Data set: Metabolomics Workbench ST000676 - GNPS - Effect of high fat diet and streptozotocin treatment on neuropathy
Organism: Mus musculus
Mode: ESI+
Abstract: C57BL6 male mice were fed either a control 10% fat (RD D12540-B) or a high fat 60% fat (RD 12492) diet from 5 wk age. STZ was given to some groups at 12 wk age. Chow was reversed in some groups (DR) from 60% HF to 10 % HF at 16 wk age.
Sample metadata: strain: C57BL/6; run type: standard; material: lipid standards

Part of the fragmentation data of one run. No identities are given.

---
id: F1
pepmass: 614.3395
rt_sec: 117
mz: [614.3412, 554.3308, 554.3121, 532.3424, 473.2650, 451.2220, 415.2581, 104.1082]
abundance: [100, 5, 8, 90, 37, 22, 2, 4]

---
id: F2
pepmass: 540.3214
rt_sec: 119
mz: [540.3199, 532.3316, 523.4249, 510.7869, 473.2615, 433.2162, 377.1830, 262.0802, 203.0061, 104.1086]
abundance: [100, 9, 2, 2, 6, 3, 2, 5, 4, 7]

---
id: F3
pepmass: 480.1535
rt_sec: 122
mz: [480.1595, 463.1336, 445.1220, 371.1017, 355.0691, 297.0829, 281.0515, 223.0637, 207.0325, 149.0447]
abundance: [25, 62, 20, 46, 34, 60, 100, 81, 40, 13]

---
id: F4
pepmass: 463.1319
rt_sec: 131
mz: [463.1339, 371.1053, 355.0713, 301.1371, 297.0848, 281.0505, 267.0009, 223.0629, 207.0330, 149.0456]
abundance: [45, 42, 36, 5, 57, 100, 16, 60, 36, 9]

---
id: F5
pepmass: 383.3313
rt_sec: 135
mz: [383.3310, 366.2391, 338.9913, 323.2360, 322.9917, 301.2109, 301.1427, 135.1193, 81.0703]
abundance: [100, 1, 2, 2, 2, 2, 44, 1, 2]

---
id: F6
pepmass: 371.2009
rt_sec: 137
mz: [371.1985, 266.9985, 129.0534, 128.9577, 59.0626]
abundance: [100, 17, 23, 12, 43]

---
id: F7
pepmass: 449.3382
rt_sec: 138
mz: [449.3359, 389.0244, 171.1496, 88.1127, 59.0625]
abundance: [100, 19, 1, 4, 53]

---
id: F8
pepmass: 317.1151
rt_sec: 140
mz: [317.1162, 298.9099, 282.2487, 274.9725, 271.1207, 257.1021, 256.9778, 256.9623, 128.9529, 59.0620]
abundance: [100, 5, 4, 5, 4, 4, 6, 29, 4, 2]

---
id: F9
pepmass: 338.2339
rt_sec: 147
mz: [246.1794, 236.0320, 205.0851, 149.0264, 88.1122, 60.0899, 60.0826, 60.0637, 59.0632]
abundance: [4, 4, 2, 11, 2, 4, 19, 17, 100]

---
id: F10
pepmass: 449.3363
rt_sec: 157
mz: [449.3391, 407.9887, 404.9837, 404.9723, 344.9482, 326.9322, 171.1480, 171.0694, 88.1152, 59.0624]
abundance: [100, 2, 2, 2, 4, 2, 4, 2, 3, 35]

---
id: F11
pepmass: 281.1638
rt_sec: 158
mz: [281.1672, 207.0904, 206.0855, 205.0824, 151.0283, 150.0262, 149.0232, 123.0309, 122.0292, 121.0264]
abundance: [32, 30, 11, 7, 100, 77, 59, 6, 2, 2]

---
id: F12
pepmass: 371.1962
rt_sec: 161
mz: [371.1998, 354.3607, 354.3119, 326.9439, 268.9780, 244.9379, 166.9511, 129.0528, 111.0475, 59.0626]
abundance: [100, 6, 4, 7, 14, 7, 6, 10, 4, 65]

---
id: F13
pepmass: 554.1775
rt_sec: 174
mz: [554.1780, 537.1525, 519.1458, 371.1010, 355.0695, 297.0826, 281.0519, 266.9986, 223.0629, 207.0320]
abundance: [33, 10, 6, 100, 57, 5, 16, 13, 20, 7]

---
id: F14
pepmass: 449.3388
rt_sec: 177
mz: [449.3362, 404.9651, 367.2396, 326.9295, 325.0371, 324.9827, 301.1384, 238.9575, 88.1147, 59.0625]
abundance: [100, 1, 1, 2, 3, 2, 2, 1, 2, 38]

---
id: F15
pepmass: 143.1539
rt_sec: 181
mz: [143.1539, 125.1105, 102.0925, 101.1093, 84.0834, 83.0001, 69.0761, 60.0464, 59.0723, 59.0625]
abundance: [100, 1, 11, 16, 8, 1, 1, 7, 1, 11]

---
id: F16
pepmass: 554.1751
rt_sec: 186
mz: [554.1749, 537.1489, 519.1392, 371.1013, 355.0700, 297.0806, 281.0515, 266.9995, 223.0621, 207.0328]
abundance: [35, 11, 7, 100, 59, 5, 17, 14, 21, 8]

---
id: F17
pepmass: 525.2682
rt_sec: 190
mz: [525.2761, 465.2493, 391.2097, 367.2706, 213.0054]
abundance: [58, 100, 21, 3, 4]

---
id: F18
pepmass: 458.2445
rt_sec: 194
mz: [458.2451, 441.3369, 441.3188, 440.2227, 398.2859, 398.2231, 327.2946, 324.1856, 315.1782, 205.9986]
abundance: [100, 13, 42, 17, 10, 36, 27, 64, 24, 21]

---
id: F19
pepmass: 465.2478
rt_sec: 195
mz: [465.2544, 448.1123, 447.3223, 430.1017, 405.2423, 405.2232, 391.2007, 301.1355, 224.0667, 213.0062]
abundance: [100, 7, 4, 10, 18, 5, 4, 12, 5, 4]

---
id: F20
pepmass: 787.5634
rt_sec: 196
mz: [787.5637, 727.5369, 635.5147, 443.2692, 401.2608, 397.3063, 383.2519, 309.2281, 309.2072, 207.9965]
abundance: [100, 19, 6, 47, 6, 7, 5, 4, 14, 3]

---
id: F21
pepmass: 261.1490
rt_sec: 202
mz: [244.1358, 226.1880, 226.1530, 201.0659, 160.0445, 159.9991, 141.0037, 140.0020, 99.9804, 98.9753]
abundance: [18, 32, 31, 23, 31, 30, 33, 33, 40, 100]

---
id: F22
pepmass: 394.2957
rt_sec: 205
mz: [394.2998, 377.3476, 377.3175, 353.3276, 195.1231, 169.0409, 152.0307, 151.0273, 150.0253, 149.0230]
abundance: [100, 3, 3, 3, 5, 5, 6, 22, 20, 12]

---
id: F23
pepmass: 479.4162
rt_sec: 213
mz: [89.1162, 88.1125]
abundance: [24, 100]

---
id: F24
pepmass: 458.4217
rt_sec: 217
mz: [458.4215, 441.3215, 423.3048, 398.2881, 315.1808, 209.1200, 173.0417, 165.0948, 153.0207, 88.1126]
abundance: [98, 49, 12, 15, 18, 4, 8, 4, 3, 100]

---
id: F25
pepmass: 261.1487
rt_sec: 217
mz: [244.2017, 201.0604, 186.0904, 160.0390, 159.9971, 159.0327, 141.0162, 98.9734, 59.0643]
abundance: [40, 82, 9, 8, 33, 33, 69, 100, 10]

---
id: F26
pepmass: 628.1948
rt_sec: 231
mz: [628.1941, 593.1562, 445.1203, 429.0886, 371.1011, 355.0697, 341.0176, 281.0510, 266.9985, 223.0637]
abundance: [93, 9, 27, 13, 100, 77, 15, 14, 15, 20]

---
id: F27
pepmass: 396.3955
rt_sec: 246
mz: [396.3951, 379.3684, 379.2957, 378.1183, 351.3523, 295.2042, 295.1834, 118.1195, 118.0887, 59.0634]
abundance: [100, 3, 14, 4, 3, 8, 3, 6, 6, 69]

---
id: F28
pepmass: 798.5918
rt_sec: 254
mz: [798.5907, 408.3118, 391.2850, 279.1601, 261.1483, 167.0342, 149.0230]
abundance: [19, 5, 100, 7, 4, 5, 16]

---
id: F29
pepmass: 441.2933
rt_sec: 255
mz: [441.2993, 424.3459, 422.9696, 400.0001, 383.3201, 336.9838, 315.1601, 171.0824, 170.0778, 59.0629]
abundance: [100, 2, 4, 1, 3, 3, 3, 2, 2, 2]

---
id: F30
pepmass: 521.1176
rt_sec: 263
mz: [521.1188, 504.3051, 461.1671, 458.8345, 442.8554, 299.0582, 297.0776, 281.0521, 223.0609, 207.0281]
abundance: [23, 15, 14, 15, 13, 19, 15, 100, 68, 30]

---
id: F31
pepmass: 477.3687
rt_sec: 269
mz: [477.3697, 460.2884, 436.3139, 417.1268, 391.2870, 376.2936, 376.2776, 88.1119, 86.0704, 59.0629]
abundance: [100, 11, 14, 2, 2, 6, 2, 2, 1, 32]

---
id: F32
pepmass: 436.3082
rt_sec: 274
mz: [436.3031, 419.3161, 391.2838, 377.1256, 376.2868, 293.1767, 279.1582, 275.1595, 149.0235, 71.0875]
abundance: [22, 100, 53, 5, 12, 13, 7, 9, 57, 7]

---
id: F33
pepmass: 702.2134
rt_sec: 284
mz: [702.2146, 667.1780, 445.1194, 429.0887, 371.1015, 355.0706, 341.0176, 297.0825, 281.0511, 223.0637]
abundance: [100, 13, 37, 32, 47, 40, 17, 7, 11, 10]

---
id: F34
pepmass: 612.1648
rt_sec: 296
mz: [612.1684, 595.1271, 487.0711, 371.1013, 355.0709, 299.0683, 297.0813, 281.0499, 267.0048, 223.0635]
abundance: [100, 21, 11, 31, 86, 9, 44, 72, 10, 16]

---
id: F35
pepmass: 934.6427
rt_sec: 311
mz: [934.6434, 805.4899, 749.4255, 731.4166, 693.3644, 675.3544, 637.3036, 581.2421, 527.3019, 471.2380]
abundance: [100, 6, 17, 7, 10, 4, 7, 4, 8, 4]

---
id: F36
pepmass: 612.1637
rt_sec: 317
mz: [612.1636, 595.1414, 373.0786, 371.0988, 355.0703, 299.0606, 297.0827, 281.0513, 223.0620, 207.0302]
abundance: [100, 25, 9, 6, 76, 9, 57, 79, 22, 10]

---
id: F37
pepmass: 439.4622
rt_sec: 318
mz: [439.4573, 398.2948, 379.1221, 379.0561, 377.1336, 377.0719, 352.3648, 338.3429, 235.0399, 88.1124]
abundance: [100, 22, 24, 11, 8, 11, 11, 16, 13, 66]

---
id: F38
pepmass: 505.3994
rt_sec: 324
mz: [505.3960, 503.7480, 59.0625]
abundance: [100, 1, 17]

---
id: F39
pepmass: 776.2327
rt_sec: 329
mz: [776.2356, 741.1958, 519.1406, 503.1073, 445.1208, 429.0891, 371.1021, 355.0709, 341.0183, 281.0515]
abundance: [100, 16, 5, 12, 18, 16, 31, 26, 10, 12]

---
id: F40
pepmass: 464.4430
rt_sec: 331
mz: [464.4465, 447.3455, 446.3316, 339.3447, 282.2752, 264.2694, 252.2775, 165.0927, 149.0203, 74.0983]
abundance: [68, 100, 29, 31, 40, 91, 27, 35, 29, 94]

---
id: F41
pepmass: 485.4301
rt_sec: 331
mz: [485.4324, 468.3666, 59.0631]
abundance: [100, 2, 25]

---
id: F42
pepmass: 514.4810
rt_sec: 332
mz: [514.4777, 497.3906, 479.3590, 423.3466, 413.2905, 413.2650, 247.1509, 153.1214, 125.0276, 88.1122]
abundance: [100, 13, 9, 6, 9, 34, 9, 2, 6, 62]

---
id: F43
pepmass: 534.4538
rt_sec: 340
mz: [534.4479, 517.3604, 517.3373, 517.2343, 475.2995, 457.2723, 419.2264, 363.1687, 239.1274, 88.1133]
abundance: [100, 13, 11, 3, 8, 3, 5, 6, 3, 49]

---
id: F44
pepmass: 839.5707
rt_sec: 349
mz: [839.5810, 822.5673, 822.5339, 579.5360, 449.3574]
abundance: [31, 7, 11, 100, 14]

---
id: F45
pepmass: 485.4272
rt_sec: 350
mz: [485.4333, 468.4308, 468.3911, 450.4368, 425.3097, 425.0953, 345.1054, 301.1437, 88.1142, 59.0625]
abundance: [100, 5, 4, 3, 3, 2, 2, 1, 3, 22]

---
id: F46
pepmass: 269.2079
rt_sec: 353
mz: [252.1576, 252.1195, 251.9732, 251.2013, 227.9395, 227.1454, 199.1101, 186.9974, 166.9525, 159.1139]
abundance: [11, 9, 27, 24, 8, 8, 8, 12, 100, 10]

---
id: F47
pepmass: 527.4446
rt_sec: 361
mz: [527.4415, 59.0627]
abundance: [100, 14]

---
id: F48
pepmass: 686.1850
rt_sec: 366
mz: [686.1843, 669.1589, 429.0890, 391.2835, 371.1012, 355.0703, 297.0835, 281.0514, 266.9980, 223.0634]
abundance: [100, 4, 10, 7, 31, 45, 9, 17, 4, 8]

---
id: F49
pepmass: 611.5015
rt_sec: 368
mz: [611.4979, 555.3029, 499.2416, 443.1828, 387.1165, 356.0754, 59.0629]
abundance: [40, 100, 98, 27, 17, 3, 6]

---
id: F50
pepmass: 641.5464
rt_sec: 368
mz: [641.5384, 59.0626]
abundance: [100, 17]

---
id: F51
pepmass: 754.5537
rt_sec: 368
mz: [754.5606, 565.5267, 565.4991, 59.0634]
abundance: [71, 100, 77, 12]

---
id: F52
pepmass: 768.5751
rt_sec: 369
mz: [768.5853, 768.5652, 739.6222, 739.5656, 680.5048, 680.4744, 556.5060]
abundance: [42, 70, 7, 100, 19, 8, 27]

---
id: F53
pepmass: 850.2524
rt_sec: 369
mz: [850.2528, 815.2127, 519.1393, 503.1080, 445.1190, 429.0897, 371.1018, 355.0703, 341.0185, 281.0505]
abundance: [100, 17, 4, 5, 17, 13, 26, 32, 9, 7]

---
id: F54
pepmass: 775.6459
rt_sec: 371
mz: [775.6423, 717.5928, 184.0730]
abundance: [21, 100, 18]

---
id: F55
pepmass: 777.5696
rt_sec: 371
mz: [777.5656, 747.5687, 739.5692, 719.5931, 718.5977, 680.4968, 185.0767, 184.0739]
abundance: [11, 3, 3, 100, 16, 2, 3, 12]

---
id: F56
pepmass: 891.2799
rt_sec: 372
mz: [891.2786, 717.5947, 184.0732, 59.0630]
abundance: [100, 18, 3, 3]

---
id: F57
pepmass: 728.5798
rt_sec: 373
mz: [728.5852, 717.5918, 680.5517, 680.4984, 556.5209, 556.4931, 449.3519, 184.0713]
abundance: [53, 100, 4, 26, 3, 5, 4, 16]

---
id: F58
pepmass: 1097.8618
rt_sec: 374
mz: [1097.8665, 740.5847, 739.5769, 680.5273, 680.4979, 556.5167]
abundance: [53, 4, 100, 5, 14, 4]

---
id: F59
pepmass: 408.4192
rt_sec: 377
mz: [408.4205, 391.2853, 378.2694, 326.3416, 279.1591, 261.1482, 167.0337, 149.0232, 113.1327, 71.0869]
abundance: [64, 88, 2, 17, 13, 4, 17, 100, 3, 2]

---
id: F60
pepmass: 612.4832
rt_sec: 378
mz: [612.4856, 556.3075, 539.3927, 521.3804, 500.2374, 477.4012, 269.1029, 251.0925, 225.1081, 223.0927]
abundance: [100, 5, 40, 11, 10, 17, 26, 15, 5, 9]

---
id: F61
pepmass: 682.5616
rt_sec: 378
mz: [682.5705, 680.4005, 665.4756, 665.4510, 497.2860, 88.1103, 71.0627, 59.0664]
abundance: [100, 4, 2, 9, 5, 12, 1, 1]

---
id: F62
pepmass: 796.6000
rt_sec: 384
mz: [796.6099, 580.5436, 579.5355, 327.2920, 262.0546, 198.9748]
abundance: [96, 4, 100, 3, 5, 6]

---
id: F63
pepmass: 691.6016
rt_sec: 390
mz: [691.5934, 413.2648, 301.1419]
abundance: [23, 100, 28]

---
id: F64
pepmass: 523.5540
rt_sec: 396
mz: [523.5468, 463.3919, 133.1438, 132.1367, 88.1164, 59.0618]
abundance: [100, 24, 21, 20, 49, 3]

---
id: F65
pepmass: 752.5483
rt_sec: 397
mz: [752.5519, 671.2527, 671.2234, 580.5599, 580.5371, 579.5383, 474.3922, 253.2664]
abundance: [62, 6, 2, 3, 32, 100, 3, 2]

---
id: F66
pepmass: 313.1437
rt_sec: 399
mz: [313.1420, 239.0724, 210.9455, 205.0853, 149.0210, 121.0268, 91.0533]
abundance: [61, 3, 3, 53, 100, 4, 59]

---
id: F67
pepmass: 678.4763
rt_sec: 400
mz: [661.4845, 661.4457, 580.5778, 580.5441, 474.3026, 291.2304, 247.2148, 133.0865]
abundance: [3, 27, 3, 100, 6, 7, 8, 4]

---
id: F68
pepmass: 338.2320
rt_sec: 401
mz: [321.3124, 321.2219, 303.3073, 280.1498, 256.2592, 149.1317, 69.0754, 60.0820, 60.0656, 59.0626]
abundance: [26, 11, 17, 5, 6, 6, 6, 17, 29, 100]

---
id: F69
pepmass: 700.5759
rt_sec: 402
mz: [700.5659, 602.5223, 580.5370, 537.4882, 441.3210, 427.3101, 413.2887, 313.2805, 299.2624, 185.0837]
abundance: [89, 100, 69, 72, 23, 16, 9, 6, 7, 6]

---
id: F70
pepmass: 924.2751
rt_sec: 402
mz: [924.2713, 889.2339, 519.1386, 503.1075, 445.1190, 429.0878, 371.1010, 355.0700, 341.0172, 281.0503]
abundance: [100, 15, 3, 3, 16, 21, 25, 24, 8, 6]

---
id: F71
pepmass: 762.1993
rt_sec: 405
mz: [762.2068, 447.1207, 431.0919, 373.1039, 372.1039, 371.1027, 357.0701, 356.0722, 355.0701, 281.0543]
abundance: [100, 3, 5, 15, 8, 17, 10, 6, 11, 3]

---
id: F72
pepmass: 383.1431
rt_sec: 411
mz: [383.1443, 301.1410, 157.1047, 81.0707]
abundance: [11, 100, 5, 6]

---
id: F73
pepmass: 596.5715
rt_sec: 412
mz: [596.5764, 579.4796, 579.4448, 561.4503, 533.4644, 523.3981, 309.1689, 235.1006, 225.1085, 207.1042]
abundance: [26, 49, 17, 100, 9, 30, 58, 12, 16, 10]

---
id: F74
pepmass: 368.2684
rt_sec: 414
mz: [351.2459, 323.3196, 310.1577, 199.9713, 165.9777, 101.0588, 90.1207, 89.1158, 89.0746, 88.1125]
abundance: [5, 6, 6, 7, 6, 4, 8, 59, 5, 100]

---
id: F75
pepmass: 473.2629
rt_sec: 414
mz: [413.2877, 413.2726, 301.1471, 59.0697, 59.0631]
abundance: [21, 100, 39, 8, 38]

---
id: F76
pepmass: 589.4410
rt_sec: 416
mz: [589.4434, 533.3761, 59.0614]
abundance: [100, 3, 2]

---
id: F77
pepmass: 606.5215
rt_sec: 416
mz: [606.5168, 59.0614]
abundance: [100, 4]

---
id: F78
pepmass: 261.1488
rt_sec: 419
mz: [220.0526, 160.0326, 159.0227, 158.9978, 141.0026, 140.0055, 99.9771, 98.9770, 59.0603]
abundance: [14, 25, 37, 61, 100, 23, 58, 90, 7]

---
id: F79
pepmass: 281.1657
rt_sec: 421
mz: [281.1625, 207.0916, 206.0908, 205.0878, 151.0278, 150.0261, 149.0216, 123.0333, 122.0403, 121.0328]
abundance: [41, 29, 11, 5, 100, 90, 62, 7, 4, 8]

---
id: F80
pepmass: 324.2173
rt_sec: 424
mz: [307.1946, 279.1729, 279.1543, 263.9762, 205.0886, 149.0238, 113.0569]
abundance: [26, 43, 62, 24, 58, 100, 5]

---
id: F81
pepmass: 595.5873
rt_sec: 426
mz: [595.5895, 578.5317, 578.5209, 577.5383, 577.5042, 537.5493, 317.1145, 281.2445, 264.2600, 59.0622]
abundance: [100, 7, 6, 20, 5, 5, 8, 4, 3, 8]

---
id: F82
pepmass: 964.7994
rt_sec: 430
mz: [964.7946, 574.5184, 413.2675]
abundance: [69, 100, 16]

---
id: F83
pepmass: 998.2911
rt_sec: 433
mz: [998.2906, 963.2517, 519.1398, 503.1063, 445.1200, 429.0886, 371.1016, 355.0701, 341.0161, 281.0496]
abundance: [100, 13, 2, 7, 11, 12, 17, 14, 5, 5]

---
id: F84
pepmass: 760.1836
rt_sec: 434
mz: [579.5378, 429.0940, 281.0544, 281.0422]
abundance: [100, 8, 10, 4]

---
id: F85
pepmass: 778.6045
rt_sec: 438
mz: [778.6081, 720.5569, 579.5352, 59.0626]
abundance: [100, 29, 41, 1]

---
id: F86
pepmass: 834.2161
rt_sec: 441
mz: [834.2211, 445.1188, 429.0882, 371.1006, 355.0697, 341.0176, 297.0819, 281.0513, 266.9982, 223.0629]
abundance: [100, 11, 7, 21, 16, 4, 2, 4, 2, 2]

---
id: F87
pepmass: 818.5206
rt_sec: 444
mz: [818.5255, 776.5171, 758.5054, 715.4622, 445.2042]
abundance: [64, 3, 100, 14, 5]

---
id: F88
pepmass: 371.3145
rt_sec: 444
mz: [268.9759, 129.0553, 59.0611]
abundance: [100, 9, 72]

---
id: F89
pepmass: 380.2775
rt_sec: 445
mz: [205.0877, 149.0189, 102.1280, 60.0860]
abundance: [2, 5, 100, 5]

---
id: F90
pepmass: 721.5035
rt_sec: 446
mz: [580.5377, 579.5333]
abundance: [100, 12]

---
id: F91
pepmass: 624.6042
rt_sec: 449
mz: [607.5285, 607.3922, 568.3237, 551.3224, 495.2743, 327.2549, 325.2447, 307.2198, 301.1431, 88.1159]
abundance: [35, 100, 34, 90, 32, 52, 34, 33, 58, 38]

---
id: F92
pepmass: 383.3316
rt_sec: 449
mz: [383.3317, 301.1375, 157.1053]
abundance: [100, 45, 8]

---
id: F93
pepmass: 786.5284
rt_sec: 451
mz: [786.5259, 727.5184, 699.5116, 685.4540, 685.4273, 603.5029, 602.5325, 580.5372, 579.5200, 207.9977]
abundance: [100, 7, 1, 3, 3, 2, 3, 1, 2, 11]

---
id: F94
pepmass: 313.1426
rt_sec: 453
mz: [313.1471, 205.0864, 149.0246, 91.0566, 65.0406]
abundance: [66, 29, 100, 57, 5]

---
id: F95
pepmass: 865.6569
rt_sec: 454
mz: [865.6486, 805.4759, 805.4416, 803.4202, 778.5938, 778.5576, 778.5328, 745.4353, 685.4417, 304.2670]
abundance: [100, 10, 6, 5, 12, 29, 12, 6, 14, 5]

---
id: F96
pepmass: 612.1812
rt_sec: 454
mz: [612.1832, 487.0672, 357.0834, 357.0594, 356.0626, 355.0725, 221.0786]
abundance: [100, 4, 13, 4, 4, 12, 8]

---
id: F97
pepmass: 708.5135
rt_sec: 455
mz: [708.5101, 663.4537, 607.3928, 593.5392, 551.3306, 495.2664, 439.2033, 383.1391]
abundance: [100, 43, 17, 1, 10, 10, 2, 1]

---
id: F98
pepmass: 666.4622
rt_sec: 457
mz: [666.4617, 610.4003, 609.3975, 554.3400, 553.3387, 498.2734, 497.2732, 496.2769, 441.2118, 440.2094]
abundance: [100, 25, 7, 11, 7, 10, 10, 4, 4, 3]

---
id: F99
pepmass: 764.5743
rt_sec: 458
mz: [764.5753, 762.1476, 762.1196, 663.4518, 607.3901, 579.5328, 551.3276, 495.2604, 184.0741, 102.1281]
abundance: [100, 1, 1, 10, 2, 12, 1, 1, 1, 11]

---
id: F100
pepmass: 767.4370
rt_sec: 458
mz: [767.4407, 750.5253, 685.4399, 666.4584, 581.5345, 580.5603, 105.0712, 104.0688, 103.1324, 102.1257]
abundance: [57, 3, 100, 3, 3, 2, 2, 3, 4, 6]

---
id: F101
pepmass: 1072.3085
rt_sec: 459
mz: [1072.3124, 1037.2693, 519.1414, 503.1083, 445.1183, 429.0898, 371.1021, 355.0714, 341.0186, 281.0518]
abundance: [100, 11, 2, 4, 9, 9, 13, 13, 4, 3]

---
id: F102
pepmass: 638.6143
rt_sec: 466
mz: [638.6187, 603.5507, 603.5125, 311.2975, 301.1366, 283.2622, 59.0631]
abundance: [100, 3, 9, 5, 3, 3, 3]

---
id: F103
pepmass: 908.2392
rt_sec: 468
mz: [908.2356, 519.1399, 445.1181, 429.0862, 371.1003, 355.0693, 341.0175, 297.0799, 281.0500, 267.0000]
abundance: [100, 2, 11, 6, 14, 13, 4, 2, 3, 2]

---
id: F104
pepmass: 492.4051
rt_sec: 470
mz: [492.4037, 475.3828, 419.2455, 410.4399, 410.4164, 391.2887, 149.0273, 102.1282, 60.0833]
abundance: [80, 4, 3, 6, 3, 7, 8, 100, 6]

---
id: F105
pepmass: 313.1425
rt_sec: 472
mz: [271.1605, 205.0859, 149.0223, 91.0554]
abundance: [3, 29, 100, 72]

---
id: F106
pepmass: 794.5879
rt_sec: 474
mz: [794.5853, 132.1393, 132.1159, 129.1080, 86.0956]
abundance: [100, 25, 2, 2, 3]

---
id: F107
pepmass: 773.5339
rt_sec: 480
mz: [773.5444, 737.4474, 737.4148, 495.2758, 413.2523, 111.0929]
abundance: [100, 1, 6, 10, 6, 21]

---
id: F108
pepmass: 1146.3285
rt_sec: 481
mz: [1146.3308, 1111.2914, 519.1402, 503.1071, 445.1211, 429.0896, 371.1017, 355.0704, 341.0173, 281.0507]
abundance: [100, 13, 2, 4, 9, 10, 11, 11, 3, 3]

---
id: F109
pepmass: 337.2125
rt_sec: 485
mz: [337.2114, 59.0625]
abundance: [32, 100]

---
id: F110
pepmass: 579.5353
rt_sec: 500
mz: [579.5323, 301.1405]
abundance: [55, 100]

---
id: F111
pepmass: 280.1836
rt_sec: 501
mz: [206.0885, 205.0860, 150.0263, 149.0229, 122.0313, 121.0283]
abundance: [21, 8, 98, 100, 4, 4]

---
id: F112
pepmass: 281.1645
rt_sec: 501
mz: [281.1654, 207.0907, 206.0859, 205.0908, 205.0812, 151.0278, 150.0264, 149.0231, 122.0312, 121.0299]
abundance: [39, 24, 10, 2, 3, 100, 93, 59, 5, 5]

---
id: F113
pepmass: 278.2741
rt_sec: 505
mz: [261.2409, 218.0697, 205.0857, 158.0122, 149.0231, 98.9761]
abundance: [3, 4, 51, 20, 100, 9]

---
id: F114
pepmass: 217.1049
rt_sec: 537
mz: [217.1060, 187.1192, 176.0181, 175.9830, 175.0812, 173.0847, 158.0130, 157.0278, 156.9809, 98.9757]
abundance: [100, 5, 3, 5, 3, 8, 54, 5, 3, 48]

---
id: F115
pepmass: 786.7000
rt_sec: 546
mz: [786.6968, 784.0350, 601.5318, 601.5093, 579.5535, 579.5176, 208.0006, 88.1123]
abundance: [100, 1, 2, 1, 20, 3, 20, 11]

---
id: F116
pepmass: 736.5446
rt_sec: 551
mz: [736.5435, 719.5904, 701.5807, 683.5916, 683.5546, 519.4406, 465.3861, 431.2884, 179.0022, 74.0979]
abundance: [100, 11, 37, 2, 5, 4, 2, 10, 7, 3]

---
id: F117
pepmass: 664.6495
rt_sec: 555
mz: [664.6478, 608.3920, 607.3961, 552.3301, 551.3276, 496.2690, 495.2629, 440.2081, 439.2019, 383.1339]
abundance: [100, 15, 1, 9, 2, 8, 3, 2, 2, 1]

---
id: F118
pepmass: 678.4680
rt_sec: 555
mz: [661.6505, 643.6361, 642.6367, 641.6282, 363.3576, 362.3568, 361.3556, 360.3535]
abundance: [2, 100, 37, 6, 3, 8, 7, 4]
